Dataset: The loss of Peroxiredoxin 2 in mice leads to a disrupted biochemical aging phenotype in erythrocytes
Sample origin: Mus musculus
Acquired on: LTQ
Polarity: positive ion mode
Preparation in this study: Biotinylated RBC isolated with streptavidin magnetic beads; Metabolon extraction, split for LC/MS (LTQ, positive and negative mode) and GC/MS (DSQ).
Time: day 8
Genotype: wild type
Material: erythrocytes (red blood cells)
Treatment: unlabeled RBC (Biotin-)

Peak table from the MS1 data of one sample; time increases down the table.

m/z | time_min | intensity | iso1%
411.8 | 0.25 | 1.1e4 | 18
411.5 | 0.31 | 1.5e4 | -
411.5 | 0.48 | 1.3e4 | -
218.1 | 0.53 | 1.0e4 | -
278.4 | 0.53 | 9.7e3 | -
124.0 | 0.53 | 6.1e4 | -
139.0 | 0.53 | 5.0e4 | -
164.1 | 0.53 | 3.4e4 | -
163.0 | 0.53 | 2.9e4 | -
179.0 | 0.53 | 2.7e4 | -
134.1 | 0.53 | 2.1e4 | -
120.1 | 0.53 | 1.9e4 | -
164.9 | 0.54 | 8.2e4 | -
166.1 | 0.54 | 5.1e4 | -
234.1 | 0.54 | 4.4e4 | -
121.0 | 0.54 | 4.3e4 | -
145.2 | 0.54 | 2.4e4 | -
194.0 | 0.54 | 1.1e4 | -
161.1 | 0.55 | 1.7e4 | -
299.2 | 0.55 | 1.6e4 | 24
166.9 | 0.56 | 8.0e4 | -
138.1 | 0.56 | 3.0e4 | -
162.1 | 0.56 | 1.3e4 | -
150.3 | 0.56 | 6.6e4 | -
394.4 | 0.56 | 3.5e4 | -
136.3 | 0.57 | 3.9e4 | -
157.1 | 0.58 | 2.9e4 | -
273.0 | 0.58 | 2.0e4 | -
221.1 | 0.58 | 1.8e4 | -
424.8 | 0.58 | 1.4e4 | -
440.8 | 0.58 | 1.3e4 | -
560.7 | 0.58 | 1.3e4 | -
408.8 | 0.58 | 1.1e4 | -
140.1 | 0.58 | 1.1e4 | -
289.0 | 0.59 | 1.7e4 | -
492.7 | 0.59 | 1.6e4 | 25
356.8 | 0.59 | 1.5e4 | -
372.8 | 0.59 | 1.4e4 | -
576.8 | 0.59 | 1.3e4 | -
566.8 | 0.60 | 3.4e4 | -
239.1 | 0.60 | 1.9e4 | -
340.8 | 0.60 | 1.3e4 | -
305.0 | 0.60 | 1.2e4 | -
508.7 | 0.60 | 1.2e4 | -
301.2 | 0.60 | 1.4e4 | -
434.2 | 0.60 | 9.9e3 | -
498.8 | 0.61 | 5.2e4 | -
786.6 | 0.61 | 4.6e4 | -
108.3 | 0.61 | 3.3e4 | -
154.1 | 0.61 | 1.5e4 | -
220.4 | 0.61 | 1.1e4 | -
298.2 | 0.62 | 6.8e4 | -
531.7 | 0.62 | 3.6e4 | -
448.8 | 0.62 | 2.4e4 | -
428.7 | 0.62 | 2.0e4 | -
708.6 | 0.62 | 1.5e4 | -
476.7 | 0.62 | 9.8e3 | -
854.6 | 0.62 | 2.7e4 | 22
634.7 | 0.62 | 2.6e4 | -
725.7 | 0.62 | 1.5e4 | -
743.6 | 0.62 | 1.4e4 | -
335.2 | 0.62 | 1.3e4 | -
295.9 | 0.62 | 1.3e4 | -
919.8 | 0.62 | 1.0e4 | -
362.8 | 0.63 | 7.6e4 | 13
802.6 | 0.63 | 7.0e4 | -
718.6 | 0.63 | 5.4e4 | -
870.5 | 0.63 | 4.9e4 | 23
648.5 | 0.63 | 3.8e4 | -
752.6 | 0.63 | 3.3e4 | -
758.6 | 0.63 | 2.9e4 | -
954.4 | 0.63 | 2.5e4 | -
792.6 | 0.63 | 2.4e4 | -
888.6 | 0.63 | 1.9e4 | -
936.5 | 0.63 | 1.2e4 | -
920.6 | 0.63 | 1.1e4 | -
859.6 | 0.63 | 1.1e4 | -
426.7 | 0.63 | 6.5e4 | -
430.8 | 0.63 | 6.4e4 | -
650.6 | 0.63 | 6.3e4 | 50
902.4 | 0.63 | 6.3e4 | 25
850.5 | 0.63 | 6.0e4 | 59
700.6 | 0.63 | 5.7e4 | -
886.5 | 0.63 | 5.7e4 | 24
358.8 | 0.63 | 5.5e4 | -
716.6 | 0.63 | 4.5e4 | 58
768.7 | 0.63 | 4.4e4 | -
918.5 | 0.63 | 4.3e4 | -
784.6 | 0.63 | 4.1e4 | -
664.6 | 0.63 | 4.0e4 | -
884.6 | 0.63 | 3.9e4 | -
852.5 | 0.63 | 3.7e4 | 58
580.6 | 0.63 | 3.4e4 | 45
866.5 | 0.63 | 2.9e4 | -
665.8 | 0.63 | 2.8e4 | -
640.7 | 0.63 | 2.7e4 | 66
776.7 | 0.63 | 2.5e4 | -
826.7 | 0.63 | 2.5e4 | -
868.6 | 0.63 | 2.3e4 | -
715.8 | 0.63 | 2.3e4 | -
